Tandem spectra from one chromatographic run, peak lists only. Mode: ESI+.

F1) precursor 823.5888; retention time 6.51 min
{231.796 [0.09], 269.857 [0.07], 325.077 [0.10], 325.181 [0.08], 347.177 [0.08], 385.183 [0.08], 486.861 [0.12], 537.064 [0.09], 537.391 [1.00], 538.391 [0.33]}

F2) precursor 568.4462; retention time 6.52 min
{102.089 [0.21], 123.118 [0.32], 282.927 [0.08], 311.293 [0.75], 312.298 [0.12], 313.298 [0.09], 368.352 [1.00], 369.355 [0.40], 370.346 [0.09], 568.453 [0.13]}

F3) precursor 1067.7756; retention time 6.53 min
{263.204 [0.10], 313.182 [0.58], 314.185 [0.11], 315.174 [0.10], 537.389 [0.20], 538.391 [0.08], 553.389 [1.00], 554.385 [0.51], 555.385 [0.16], 556.383 [0.08]}

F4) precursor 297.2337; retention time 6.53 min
{133.076 [0.60], 144.094 [0.53], 144.964 [1.00], 145.063 [0.48], 156.965 [0.61], 162.969 [0.52], 167.073 [0.67], 207.146 [0.49], 210.073 [0.49], 212.137 [0.51]}

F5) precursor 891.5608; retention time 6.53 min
{176.109 [0.24], 340.232 [0.26], 341.169 [0.24], 376.248 [0.70], 377.245 [0.49], 422.357 [0.28], 537.393 [1.00], 538.401 [0.51], 538.413 [0.25], 675.371 [0.32]}

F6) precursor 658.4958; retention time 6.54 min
{243.156 [0.59], 257.103 [0.58], 343.851 [0.66], 370.126 [1.00], 401.166 [0.68], 462.765 [0.66], 495.243 [0.61], 537.399 [0.61], 551.318 [0.62], 620.392 [0.62]}

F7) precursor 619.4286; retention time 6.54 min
{186.952 [0.02], 240.957 [0.02], 374.924 [0.02], 390.923 [0.02], 437.232 [0.06], 486.385 [0.02], 520.650 [0.02], 577.338 [0.03], 579.324 [0.04], 619.438 [1.00]}

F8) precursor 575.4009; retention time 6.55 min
{171.061 [0.53], 240.956 [1.00], 282.874 [0.59], 286.177 [0.54], 317.744 [0.57], 318.341 [0.49], 393.196 [0.79], 393.202 [0.77], 450.195 [0.61], 511.917 [0.51]}

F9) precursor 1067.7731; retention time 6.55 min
{263.188 [0.07], 313.179 [0.69], 314.179 [0.20], 315.180 [0.11], 537.392 [0.16], 552.412 [0.07], 553.386 [1.00], 554.390 [0.48], 555.383 [0.24], 556.379 [0.07]}

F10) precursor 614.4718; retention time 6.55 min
{133.083 [0.58], 145.046 [0.63], 177.116 [0.56], 222.949 [0.63], 233.022 [1.00], 234.955 [0.60], 400.819 [0.56], 456.756 [0.65], 520.282 [0.57], 520.437 [0.56]}

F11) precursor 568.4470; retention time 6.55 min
{102.091 [0.73], 123.115 [0.35], 133.084 [0.39], 221.948 [0.35], 311.291 [0.93], 312.299 [0.61], 317.170 [0.34], 368.350 [1.00], 369.350 [0.46], 370.145 [0.33]}

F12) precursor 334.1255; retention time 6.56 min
{153.065 [0.30], 153.984 [0.27], 161.091 [0.29], 169.067 [0.34], 228.147 [0.34], 238.097 [1.00], 255.201 [0.28], 260.064 [0.28], 266.128 [0.96], 275.078 [0.30]}

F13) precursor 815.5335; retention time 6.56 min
{70.022 [0.12], 135.003 [0.13], 298.150 [0.14], 302.896 [0.12], 330.913 [0.11], 447.967 [0.14], 537.391 [1.00], 538.396 [0.40], 539.408 [0.19], 617.361 [0.11]}

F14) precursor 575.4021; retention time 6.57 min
{95.097 [0.02], 196.945 [0.02], 252.974 [0.02], 393.204 [0.02], 409.144 [0.02], 425.306 [0.03], 540.311 [0.02], 572.386 [0.02], 573.292 [0.02], 575.410 [1.00]}

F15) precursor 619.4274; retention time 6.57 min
{170.934 [0.54], 196.082 [0.58], 397.824 [0.65], 415.236 [0.59], 437.231 [0.83], 437.793 [0.53], 488.833 [0.74], 537.394 [0.98], 577.332 [1.00], 581.345 [0.52]}

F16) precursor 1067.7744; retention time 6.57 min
{263.192 [0.12], 313.179 [0.55], 314.184 [0.16], 537.393 [0.19], 538.400 [0.10], 553.385 [1.00], 554.399 [0.26], 555.370 [0.11], 555.403 [0.13], 556.396 [0.07]}

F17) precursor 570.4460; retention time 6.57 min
{123.119 [0.34], 124.121 [0.36], 158.966 [0.44], 311.295 [1.00], 313.303 [0.37], 327.201 [0.36], 368.347 [0.47], 369.357 [0.44], 500.832 [0.38], 566.715 [0.36]}

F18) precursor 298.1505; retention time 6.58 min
{107.050 [0.61], 123.051 [0.34], 136.049 [0.36], 186.093 [0.38], 198.981 [0.34], 199.064 [0.65], 212.069 [0.56], 213.075 [0.64], 242.090 [1.00], 254.096 [0.34]}

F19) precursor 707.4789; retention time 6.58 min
{116.065 [0.67], 156.893 [0.67], 178.970 [0.65], 338.208 [0.76], 354.794 [0.70], 375.220 [0.71], 531.400 [0.67], 537.396 [1.00], 539.400 [0.67], 571.720 [0.67]}

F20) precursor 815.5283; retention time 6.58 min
{129.985 [0.11], 233.149 [0.11], 298.149 [0.20], 305.169 [0.10], 326.697 [0.11], 488.112 [0.10], 505.009 [0.10], 537.390 [1.00], 538.398 [0.31], 579.734 [0.14]}

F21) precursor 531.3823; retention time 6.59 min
{101.009 [0.02], 105.000 [0.11], 123.017 [0.03], 143.014 [0.02], 195.030 [0.03], 216.977 [0.02], 235.001 [0.03], 349.189 [0.04], 351.190 [0.02], 531.384 [1.00]}

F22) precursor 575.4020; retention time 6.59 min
{219.210 [0.06], 240.953 [0.13], 244.153 [0.07], 249.073 [0.08], 354.288 [0.07], 355.278 [0.07], 373.349 [0.09], 393.200 [0.09], 488.731 [0.06], 575.411 [1.00]}

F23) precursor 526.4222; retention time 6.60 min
{104.995 [1.00], 119.080 [0.91], 133.085 [0.95], 232.138 [0.80], 241.093 [0.75], 301.145 [0.84], 327.222 [0.79], 426.345 [0.75], 439.272 [0.98], 510.337 [0.80]}

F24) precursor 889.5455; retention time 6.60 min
{159.119 [0.08], 238.916 [0.09], 375.254 [0.08], 485.240 [0.08], 536.173 [0.08], 537.396 [1.00], 537.598 [0.09], 538.398 [0.33], 539.385 [0.10], 553.368 [0.14]}

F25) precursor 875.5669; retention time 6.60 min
{186.212 [0.10], 189.126 [0.10], 301.142 [0.10], 361.175 [0.82], 362.180 [0.29], 363.189 [0.10], 365.135 [0.11], 537.388 [1.00], 538.393 [0.28], 539.395 [0.12]}

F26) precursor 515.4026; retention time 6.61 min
{89.006 [0.16], 91.000 [0.23], 104.997 [0.26], 115.021 [0.47], 133.031 [0.41], 143.016 [1.00], 144.019 [0.18], 145.012 [0.19], 199.098 [0.16], 513.359 [0.18]}

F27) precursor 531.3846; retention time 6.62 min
{105.000 [0.40], 106.003 [0.13], 144.962 [0.08], 166.129 [0.08], 201.007 [0.09], 216.973 [0.08], 342.704 [0.08], 385.177 [0.13], 485.297 [0.07], 531.386 [1.00]}

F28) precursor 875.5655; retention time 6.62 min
{203.064 [0.17], 265.786 [0.17], 361.175 [0.89], 362.185 [0.16], 363.162 [0.15], 384.453 [0.16], 537.392 [1.00], 538.401 [0.28], 539.387 [0.15], 540.385 [0.25]}

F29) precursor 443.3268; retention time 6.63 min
{135.116 [0.05], 161.137 [0.04], 169.010 [0.05], 181.045 [0.04], 191.180 [0.04], 200.142 [0.04], 273.904 [0.06], 320.222 [0.05], 401.269 [0.05], 443.333 [1.00]}

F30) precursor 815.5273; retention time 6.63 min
{108.049 [0.24], 253.088 [0.29], 302.148 [0.24], 313.172 [0.26], 406.265 [0.24], 512.367 [0.23], 537.393 [1.00], 538.397 [0.55], 539.380 [0.40], 813.395 [0.23]}

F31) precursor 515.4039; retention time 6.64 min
{87.896 [0.16], 102.084 [0.14], 105.002 [0.47], 115.021 [0.77], 119.019 [0.21], 133.026 [0.25], 143.015 [1.00], 144.018 [0.36], 145.009 [0.22], 195.122 [0.14]}

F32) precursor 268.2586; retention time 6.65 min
{45.019 [0.49], 69.051 [0.43], 83.115 [0.45], 93.054 [0.49], 157.096 [0.39], 158.099 [0.55], 171.094 [0.38], 171.118 [0.49], 172.110 [1.00], 209.098 [0.43]}

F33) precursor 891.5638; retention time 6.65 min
{117.090 [0.27], 356.269 [0.30], 381.142 [0.33], 476.189 [0.30], 537.391 [1.00], 538.405 [0.36], 538.910 [0.31], 539.406 [0.63], 553.404 [0.59], 563.231 [0.29]}

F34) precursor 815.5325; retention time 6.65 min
{258.314 [0.20], 263.186 [0.18], 299.111 [0.16], 329.148 [0.17], 473.543 [0.17], 499.167 [0.17], 537.396 [1.00], 538.390 [0.37], 560.864 [0.18], 617.875 [0.18]}

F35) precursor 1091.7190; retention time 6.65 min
{240.952 [0.20], 242.956 [0.16], 409.151 [0.32], 411.142 [0.38], 412.142 [0.21], 537.390 [0.18], 577.331 [1.00], 578.330 [0.71], 579.329 [0.78], 580.335 [0.35]}

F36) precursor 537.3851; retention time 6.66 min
{154.046 [0.03], 162.989 [0.03], 198.972 [0.03], 216.980 [0.04], 264.143 [0.03], 267.824 [0.03], 302.283 [0.03], 369.204 [0.03], 477.262 [0.03], 537.393 [1.00]}

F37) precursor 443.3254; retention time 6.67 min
{191.175 [0.58], 201.120 [0.64], 204.114 [0.58], 214.830 [0.61], 257.722 [0.59], 261.126 [1.00], 271.229 [0.64], 280.088 [0.74], 284.815 [0.64], 390.018 [0.85]}

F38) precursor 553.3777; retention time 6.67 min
{119.082 [0.16], 214.920 [0.17], 263.197 [0.25], 267.192 [0.25], 282.100 [0.14], 284.761 [0.16], 313.177 [1.00], 314.174 [0.14], 315.195 [0.15], 553.382 [0.32]}

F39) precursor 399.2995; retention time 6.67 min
{70.047 [0.76], 176.145 [0.89], 217.129 [0.89], 223.115 [0.95], 223.960 [0.73], 257.096 [0.75], 261.249 [0.85], 268.101 [0.87], 327.222 [0.75], 337.974 [1.00]}

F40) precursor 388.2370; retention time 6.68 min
{111.045 [0.46], 116.067 [0.42], 145.065 [0.45], 147.107 [0.42], 148.112 [0.58], 176.103 [0.52], 181.122 [0.46], 296.324 [1.00], 348.104 [0.43], 351.208 [0.62]}

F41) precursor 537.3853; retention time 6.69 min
{114.959 [0.04], 162.975 [0.05], 198.002 [0.05], 237.016 [0.04], 240.917 [0.05], 292.195 [0.04], 369.207 [0.13], 395.731 [0.05], 534.865 [0.04], 537.390 [1.00]}

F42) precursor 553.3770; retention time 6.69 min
{155.835 [0.19], 200.145 [0.20], 230.996 [0.21], 235.969 [0.20], 264.204 [0.19], 313.178 [1.00], 314.186 [0.33], 315.180 [0.50], 490.961 [0.28], 550.616 [0.25]}

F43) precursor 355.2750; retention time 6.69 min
{173.084 [0.15], 216.136 [0.15], 224.160 [0.19], 229.149 [0.22], 248.119 [0.18], 248.988 [0.14], 250.826 [0.19], 268.124 [0.18], 310.120 [0.15], 355.279 [1.00]}

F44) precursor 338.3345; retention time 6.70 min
{118.063 [0.41], 127.007 [0.42], 135.955 [0.53], 142.124 [0.48], 174.141 [0.42], 216.984 [1.00], 217.972 [0.43], 234.991 [0.46], 253.015 [0.60], 291.134 [0.45]}

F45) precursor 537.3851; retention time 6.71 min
{190.086 [0.03], 196.096 [0.03], 198.977 [0.05], 236.000 [0.04], 264.930 [0.04], 296.816 [0.03], 369.216 [0.03], 438.372 [0.03], 438.747 [0.03], 537.393 [1.00]}

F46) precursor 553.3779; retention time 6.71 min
{107.052 [0.18], 115.958 [0.18], 117.960 [0.18], 182.145 [0.17], 232.988 [0.18], 313.182 [1.00], 314.184 [0.27], 550.640 [0.24], 551.343 [0.27], 553.386 [0.23]}

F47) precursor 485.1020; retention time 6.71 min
{179.196 [0.62], 189.166 [0.77], 212.944 [0.72], 220.944 [1.00], 223.049 [0.75], 247.229 [0.69], 373.172 [0.66], 441.240 [0.64], 464.513 [0.79], 485.103 [0.74]}

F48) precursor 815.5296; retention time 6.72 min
{142.115 [0.12], 281.282 [0.13], 318.916 [0.12], 403.693 [0.14], 536.611 [0.13], 537.388 [1.00], 538.398 [0.22], 540.385 [0.12], 560.341 [0.12], 631.981 [0.12]}

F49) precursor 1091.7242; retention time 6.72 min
{162.070 [0.13], 240.960 [0.52], 318.181 [0.13], 409.148 [0.39], 509.326 [0.12], 577.332 [1.00], 578.331 [0.30], 579.335 [0.54], 580.324 [0.25], 581.335 [0.13]}

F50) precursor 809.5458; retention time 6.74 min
{103.005 [0.11], 332.838 [0.11], 465.157 [0.12], 537.390 [0.39], 538.398 [0.25], 551.376 [0.17], 573.878 [0.11], 639.453 [0.14], 699.302 [0.10], 809.552 [1.00]}

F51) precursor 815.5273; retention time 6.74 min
{301.944 [0.12], 327.853 [0.16], 431.391 [0.12], 445.283 [0.13], 537.394 [1.00], 537.972 [0.13], 538.395 [0.26], 553.408 [0.12], 649.336 [0.16], 772.562 [0.15]}

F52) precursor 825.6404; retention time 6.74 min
{126.949 [0.23], 246.942 [0.24], 311.259 [0.31], 313.175 [0.37], 370.256 [0.23], 394.813 [0.23], 494.256 [0.26], 537.392 [1.00], 538.399 [0.67], 591.389 [0.24]}

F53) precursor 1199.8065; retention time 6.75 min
{272.203 [0.11], 330.934 [0.09], 351.096 [0.11], 537.394 [1.00], 538.380 [0.35], 539.381 [0.31], 686.436 [0.23], 687.257 [0.10], 687.431 [0.11], 738.702 [0.11]}

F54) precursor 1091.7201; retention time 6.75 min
{240.959 [0.18], 242.958 [0.25], 409.150 [0.40], 411.141 [0.18], 537.404 [0.23], 538.393 [0.17], 577.331 [1.00], 578.341 [0.55], 579.321 [0.51], 580.328 [0.24]}

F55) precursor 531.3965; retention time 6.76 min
{105.000 [1.00], 133.028 [0.22], 143.015 [0.76], 161.129 [0.15], 217.132 [0.16], 234.986 [0.18], 235.010 [0.15], 351.272 [0.15], 385.165 [0.36], 531.397 [0.21]}

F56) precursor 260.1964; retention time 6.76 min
{106.070 [0.07], 109.107 [0.06], 134.866 [0.06], 145.070 [0.07], 229.142 [0.22], 230.155 [0.25], 244.168 [1.00], 245.175 [0.85], 246.180 [0.09], 247.142 [0.07]}

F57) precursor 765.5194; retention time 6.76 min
{101.021 [0.06], 236.832 [0.06], 249.152 [0.07], 261.130 [0.06], 405.218 [0.06], 537.395 [0.20], 538.387 [0.06], 570.326 [0.07], 763.681 [0.07], 765.530 [1.00]}

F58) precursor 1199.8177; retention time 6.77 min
{448.861 [0.10], 487.325 [0.09], 537.394 [1.00], 538.397 [0.54], 539.398 [0.14], 591.380 [0.11], 636.297 [0.09], 685.443 [0.32], 686.435 [0.22], 687.445 [0.09]}

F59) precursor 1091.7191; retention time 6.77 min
{240.828 [0.14], 240.957 [0.26], 242.959 [0.24], 409.140 [0.40], 412.142 [0.16], 577.333 [1.00], 578.337 [0.35], 579.324 [0.38], 580.342 [0.23], 581.332 [0.21]}

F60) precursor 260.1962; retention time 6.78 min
{147.108 [0.05], 203.130 [0.04], 228.138 [0.06], 229.147 [0.11], 230.152 [0.37], 244.169 [1.00], 245.173 [0.33], 260.199 [0.56]}

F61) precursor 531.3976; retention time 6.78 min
{104.999 [1.00], 106.007 [0.18], 115.020 [0.18], 116.022 [0.26], 143.013 [0.72], 161.026 [0.35], 216.988 [0.18], 385.165 [0.19], 403.183 [0.21], 531.397 [0.29]}

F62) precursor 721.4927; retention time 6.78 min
{133.085 [0.96], 217.003 [0.82], 233.177 [0.84], 274.946 [1.00], 306.137 [0.78], 314.192 [0.86], 356.085 [0.78], 432.243 [0.86], 717.707 [0.86], 718.747 [0.84]}

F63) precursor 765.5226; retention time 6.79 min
{116.110 [0.18], 185.109 [0.19], 198.120 [0.19], 250.164 [0.17], 251.122 [0.20], 329.109 [0.18], 343.290 [0.17], 365.001 [0.27], 539.416 [0.19], 765.520 [1.00]}

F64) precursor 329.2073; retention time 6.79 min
{155.014 [1.00], 157.050 [0.51], 160.960 [0.82], 160.993 [0.68], 180.945 [0.83], 206.965 [0.59], 216.990 [0.78], 223.008 [0.62], 226.997 [0.59], 261.156 [0.52]}

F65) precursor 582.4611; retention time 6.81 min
{102.091 [0.12], 103.088 [0.09], 115.039 [0.08], 123.115 [0.26], 128.113 [0.09], 311.292 [0.56], 312.300 [0.22], 313.300 [0.10], 368.349 [1.00], 369.355 [0.20]}

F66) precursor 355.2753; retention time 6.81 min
{115.055 [0.53], 133.069 [0.48], 135.113 [0.43], 151.142 [0.50], 159.114 [0.46], 160.072 [0.43], 281.138 [0.46], 286.177 [0.50], 341.187 [0.47], 355.274 [1.00]}

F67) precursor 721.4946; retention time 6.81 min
{177.119 [0.65], 224.992 [1.00], 244.159 [0.68], 301.298 [1.00], 336.114 [0.70], 355.271 [0.62], 407.790 [0.74], 444.456 [0.65], 503.262 [0.65], 537.386 [0.93]}

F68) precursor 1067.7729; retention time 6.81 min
{263.185 [0.08], 313.180 [0.84], 314.186 [0.09], 537.388 [0.11], 538.397 [0.09], 553.387 [1.00], 554.309 [0.06], 554.385 [0.39], 555.392 [0.19], 556.356 [0.07]}

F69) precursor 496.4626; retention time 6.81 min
{102.096 [0.41], 148.123 [0.29], 151.137 [0.24], 214.162 [0.26], 256.302 [0.33], 325.217 [0.26], 339.324 [0.29], 340.326 [0.38], 396.382 [1.00], 403.821 [0.26]}

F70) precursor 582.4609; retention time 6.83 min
{102.090 [0.29], 123.116 [0.20], 124.117 [0.14], 242.957 [0.15], 311.292 [1.00], 312.295 [0.15], 368.350 [0.83], 369.354 [0.32], 370.361 [0.11], 394.365 [0.12]}

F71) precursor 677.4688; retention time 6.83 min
{133.085 [0.09], 189.154 [0.05], 237.009 [0.05], 243.159 [0.05], 290.907 [0.05], 397.070 [0.06], 602.843 [0.06], 620.053 [0.05], 671.792 [0.05], 677.478 [1.00]}

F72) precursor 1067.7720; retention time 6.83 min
{313.177 [0.76], 314.185 [0.14], 315.180 [0.15], 315.279 [0.08], 537.387 [0.20], 538.380 [0.08], 543.354 [0.12], 553.387 [1.00], 554.390 [0.41], 555.378 [0.17]}

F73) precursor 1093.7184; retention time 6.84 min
{240.957 [0.30], 242.958 [0.24], 409.145 [0.33], 410.149 [0.22], 411.137 [0.15], 412.130 [0.08], 577.331 [1.00], 578.337 [0.30], 579.329 [0.42], 580.337 [0.20]}

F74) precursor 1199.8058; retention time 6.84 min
{224.165 [0.10], 256.723 [0.10], 379.252 [0.13], 534.851 [0.11], 537.393 [1.00], 538.390 [0.24], 539.397 [0.13], 546.146 [0.11], 685.433 [0.27], 686.447 [0.27]}

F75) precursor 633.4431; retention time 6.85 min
{160.952 [0.03], 175.997 [0.03], 187.023 [0.03], 249.007 [0.03], 277.954 [0.03], 437.246 [0.04], 525.776 [0.03], 540.922 [0.03], 631.428 [0.04], 633.452 [1.00]}

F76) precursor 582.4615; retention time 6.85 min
{100.025 [0.25], 102.093 [0.20], 123.118 [0.20], 133.087 [0.36], 193.156 [0.20], 311.296 [0.33], 312.297 [0.28], 368.355 [1.00], 369.352 [0.25], 370.359 [0.20]}

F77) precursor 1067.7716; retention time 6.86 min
{207.048 [0.09], 313.179 [0.39], 314.179 [0.10], 353.124 [0.08], 537.395 [0.18], 538.396 [0.14], 553.385 [1.00], 554.384 [0.46], 555.384 [0.14], 556.387 [0.08]}

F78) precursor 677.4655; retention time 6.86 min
{101.057 [0.25], 107.046 [0.24], 143.018 [0.24], 177.941 [0.22], 250.999 [0.24], 347.176 [0.23], 427.196 [0.25], 537.386 [0.31], 668.521 [0.23], 677.472 [1.00]}

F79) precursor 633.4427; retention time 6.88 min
{159.914 [0.10], 162.938 [0.10], 171.999 [0.10], 205.930 [0.12], 215.128 [0.10], 221.003 [0.17], 273.051 [0.10], 362.025 [0.13], 401.114 [0.11], 633.451 [1.00]}

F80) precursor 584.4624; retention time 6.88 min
{131.855 [0.31], 221.151 [0.37], 227.108 [0.31], 238.031 [0.31], 311.297 [0.45], 348.152 [0.33], 368.349 [1.00], 369.355 [0.44], 390.215 [0.41], 494.978 [0.28]}

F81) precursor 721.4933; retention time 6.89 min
{158.966 [0.16], 251.861 [0.16], 345.177 [0.19], 395.026 [0.20], 493.783 [0.19], 551.322 [0.17], 571.320 [0.16], 653.252 [0.16], 719.446 [0.18], 721.497 [1.00]}

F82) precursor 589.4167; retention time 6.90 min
{50.946 [0.93], 126.006 [0.75], 157.087 [0.86], 157.909 [0.95], 174.993 [0.86], 216.986 [1.00], 234.955 [0.81], 242.195 [0.93], 551.439 [0.77], 586.525 [0.77]}

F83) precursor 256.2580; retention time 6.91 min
{64.936 [0.27], 116.106 [0.51], 130.119 [0.28], 171.102 [0.27], 172.104 [0.38], 182.093 [0.27], 196.116 [0.27], 198.123 [0.26], 214.203 [0.26], 256.261 [1.00]}

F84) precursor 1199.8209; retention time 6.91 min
{219.184 [0.09], 405.138 [0.09], 537.393 [1.00], 537.988 [0.09], 538.396 [0.47], 539.397 [0.16], 685.428 [0.32], 686.443 [0.24], 687.269 [0.09], 689.296 [0.13]}

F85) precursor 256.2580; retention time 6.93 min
{102.088 [0.25], 132.077 [0.32], 134.054 [0.29], 159.147 [0.29], 171.076 [0.29], 171.102 [0.33], 185.121 [0.25], 186.198 [0.23], 200.198 [0.25], 256.262 [1.00]}

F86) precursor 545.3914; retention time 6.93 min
{119.088 [0.06], 161.964 [0.04], 185.130 [0.04], 196.925 [0.04], 218.997 [0.09], 226.086 [0.04], 233.011 [0.04], 250.001 [0.04], 331.108 [0.04], 545.399 [1.00]}

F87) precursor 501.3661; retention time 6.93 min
{123.112 [0.04], 175.148 [0.04], 185.095 [0.03], 206.193 [0.03], 250.158 [0.04], 251.056 [0.03], 301.146 [0.03], 454.759 [0.04], 499.368 [0.04], 501.372 [1.00]}

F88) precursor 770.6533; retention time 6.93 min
{113.150 [0.34], 115.020 [0.50], 143.018 [1.00], 161.023 [0.61], 256.264 [0.67], 329.214 [0.47], 330.230 [0.34], 445.267 [0.25], 537.393 [0.26], 707.459 [0.26]}

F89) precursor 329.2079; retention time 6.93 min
{134.940 [1.00], 136.934 [0.39], 146.946 [0.40], 164.941 [0.42], 190.933 [0.43], 196.914 [0.41], 203.870 [0.46], 206.963 [0.43], 216.989 [0.68], 242.077 [0.47]}

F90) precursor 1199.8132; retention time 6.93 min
{327.925 [0.06], 491.495 [0.06], 537.394 [1.00], 538.397 [0.44], 539.396 [0.15], 540.387 [0.07], 661.566 [0.06], 685.438 [0.31], 686.442 [0.11], 687.446 [0.08]}

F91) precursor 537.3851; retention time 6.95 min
{91.059 [0.02], 166.972 [0.03], 282.188 [0.02], 369.202 [0.05], 370.207 [0.02], 380.700 [0.02], 385.169 [0.03], 535.316 [0.03], 535.819 [0.02], 537.392 [1.00]}

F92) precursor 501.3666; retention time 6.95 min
{144.953 [0.80], 198.131 [0.75], 265.254 [0.80], 279.113 [0.87], 305.154 [0.77], 315.665 [0.93], 316.837 [1.00], 348.669 [0.85], 357.680 [0.83], 473.314 [0.88]}

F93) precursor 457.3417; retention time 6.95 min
{97.067 [1.00], 137.134 [0.93], 216.128 [0.93], 220.997 [0.88], 232.145 [0.79], 309.129 [1.00], 347.830 [0.84], 397.249 [0.89], 401.114 [0.91], 442.663 [0.91]}

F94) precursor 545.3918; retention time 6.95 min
{107.087 [0.30], 130.076 [0.28], 144.977 [0.28], 162.937 [0.37], 164.937 [0.28], 180.943 [0.39], 385.375 [0.29], 529.237 [0.28], 543.467 [0.28], 545.398 [1.00]}

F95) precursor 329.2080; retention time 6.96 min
{102.920 [0.53], 134.938 [0.87], 144.938 [0.63], 145.137 [0.66], 164.933 [1.00], 174.964 [0.57], 180.944 [0.72], 220.974 [0.52], 261.024 [0.52], 327.245 [0.54]}

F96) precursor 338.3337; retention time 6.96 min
{103.032 [0.27], 121.104 [0.29], 152.101 [0.29], 199.970 [0.30], 200.105 [0.36], 223.919 [0.29], 224.123 [1.00], 225.138 [0.44], 336.246 [0.48], 336.288 [0.28]}

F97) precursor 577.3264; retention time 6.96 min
{135.114 [0.35], 168.942 [0.47], 170.938 [0.32], 180.938 [0.31], 224.103 [0.32], 237.731 [0.35], 241.962 [0.39], 242.956 [1.00], 409.146 [0.47], 535.427 [0.31]}

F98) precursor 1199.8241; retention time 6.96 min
{216.998 [0.05], 537.393 [1.00], 538.394 [0.28], 539.393 [0.10], 639.811 [0.05], 685.429 [0.16], 686.394 [0.06], 686.445 [0.06], 686.463 [0.07], 687.423 [0.07]}

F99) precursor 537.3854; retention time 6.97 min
{144.022 [0.02], 144.963 [0.02], 198.973 [0.01], 213.165 [0.01], 216.984 [0.02], 234.995 [0.02], 369.212 [0.04], 370.208 [0.02], 481.661 [0.01], 537.393 [1.00]}

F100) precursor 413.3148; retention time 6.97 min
{190.018 [1.00], 191.139 [0.82], 197.135 [0.82], 243.178 [0.94], 264.211 [0.86], 305.921 [0.86], 356.172 [0.82], 361.314 [0.96], 373.264 [0.92], 396.230 [0.84]}

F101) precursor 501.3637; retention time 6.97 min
{111.114 [0.72], 169.075 [0.93], 177.161 [0.78], 179.047 [0.70], 203.251 [0.85], 263.074 [1.00], 370.360 [0.88], 419.262 [0.72], 485.447 [0.75], 499.316 [0.70]}

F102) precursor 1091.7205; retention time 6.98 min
{240.952 [0.36], 409.145 [0.28], 411.155 [0.23], 537.390 [0.16], 577.116 [0.12], 577.332 [1.00], 577.416 [0.12], 578.334 [0.30], 579.331 [0.98], 580.340 [0.21]}

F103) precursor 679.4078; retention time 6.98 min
{163.124 [0.56], 216.892 [0.57], 261.919 [0.77], 311.288 [0.57], 378.238 [0.54], 537.073 [0.64], 537.386 [0.74], 537.413 [0.80], 538.403 [0.89], 677.381 [1.00]}

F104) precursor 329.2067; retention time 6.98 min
{115.034 [0.43], 144.939 [0.43], 158.971 [0.40], 162.933 [0.51], 180.948 [1.00], 215.867 [0.46], 224.976 [0.55], 233.189 [0.42], 234.989 [0.40], 272.063 [0.44]}

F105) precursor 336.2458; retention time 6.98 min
{108.080 [0.30], 109.072 [0.31], 150.092 [0.64], 151.103 [0.33], 182.107 [0.28], 194.079 [0.40], 195.088 [0.73], 216.990 [0.30], 224.129 [1.00], 225.131 [0.62]}

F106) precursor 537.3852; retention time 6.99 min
{135.125 [0.02], 185.204 [0.01], 216.977 [0.02], 235.997 [0.01], 341.243 [0.01], 369.204 [0.03], 418.179 [0.01], 420.775 [0.02], 454.530 [0.01], 537.393 [1.00]}

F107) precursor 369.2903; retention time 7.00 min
{144.082 [0.35], 171.115 [0.37], 285.014 [0.33], 285.952 [0.53], 297.198 [0.34], 308.297 [0.40], 311.190 [0.44], 311.289 [0.42], 341.243 [0.32], 369.295 [1.00]}

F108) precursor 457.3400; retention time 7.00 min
{91.055 [0.81], 150.090 [0.81], 163.149 [0.81], 171.984 [0.94], 181.000 [0.78], 217.191 [0.78], 246.100 [1.00], 247.230 [0.85], 317.823 [0.89], 412.201 [0.96]}

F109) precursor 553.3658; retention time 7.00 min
{109.103 [0.39], 117.960 [0.35], 175.149 [0.42], 234.154 [0.36], 284.107 [0.37], 313.171 [0.52], 333.104 [0.39], 340.134 [0.36], 550.604 [0.51], 551.624 [1.00]}

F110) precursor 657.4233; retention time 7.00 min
{107.060 [0.50], 163.113 [0.57], 203.111 [0.40], 210.148 [0.38], 219.182 [0.39], 238.960 [0.38], 259.169 [0.56], 323.185 [1.00], 324.185 [0.40], 424.150 [0.41]}

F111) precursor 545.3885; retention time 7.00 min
{180.945 [0.93], 216.983 [0.93], 219.005 [0.78], 224.992 [0.67], 234.963 [0.68], 235.002 [1.00], 273.042 [0.66], 329.074 [0.68], 404.134 [0.67], 409.163 [0.70]}

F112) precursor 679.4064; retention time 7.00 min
{115.074 [0.34], 185.947 [0.30], 351.142 [0.30], 406.141 [0.52], 407.378 [0.32], 422.161 [0.39], 537.390 [1.00], 538.401 [0.52], 645.382 [0.34], 679.403 [0.42]}

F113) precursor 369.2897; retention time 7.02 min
{107.085 [0.17], 111.116 [0.22], 142.947 [0.18], 155.058 [0.19], 216.133 [0.19], 246.182 [0.22], 253.173 [0.17], 311.144 [0.22], 340.265 [0.17], 369.294 [1.00]}

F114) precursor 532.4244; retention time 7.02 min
{66.963 [0.22], 104.999 [1.00], 115.021 [0.33], 119.083 [0.26], 143.016 [0.65], 216.975 [0.24], 235.990 [0.22], 272.115 [0.23], 385.173 [0.37], 475.165 [0.23]}

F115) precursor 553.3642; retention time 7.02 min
{68.902 [0.47], 122.911 [0.60], 158.099 [0.60], 283.124 [0.50], 313.169 [0.76], 403.158 [0.51], 519.501 [0.53], 537.414 [0.55], 550.632 [0.85], 551.619 [1.00]}

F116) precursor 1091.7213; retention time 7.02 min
{240.959 [0.27], 242.952 [0.10], 409.144 [0.32], 410.151 [0.10], 411.143 [0.11], 538.404 [0.12], 577.333 [1.00], 578.338 [0.31], 579.336 [0.65], 580.335 [0.36]}

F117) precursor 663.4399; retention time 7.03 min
{292.151 [0.29], 326.205 [0.27], 345.170 [0.45], 402.244 [0.30], 495.267 [1.00], 497.276 [0.54], 551.320 [0.58], 607.391 [0.51], 609.387 [0.32], 663.444 [0.67]}

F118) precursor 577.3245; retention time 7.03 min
{105.003 [0.35], 150.939 [0.35], 168.931 [0.67], 233.146 [0.37], 240.958 [1.00], 257.096 [0.39], 295.203 [0.44], 356.172 [0.35], 399.243 [0.38], 410.170 [0.36]}

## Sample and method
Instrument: maXis
Study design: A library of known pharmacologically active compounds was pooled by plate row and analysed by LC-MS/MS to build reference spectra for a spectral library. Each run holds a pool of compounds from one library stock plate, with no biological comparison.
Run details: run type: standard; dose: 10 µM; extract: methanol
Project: NIH Pharmacologically Active Library
MassIVE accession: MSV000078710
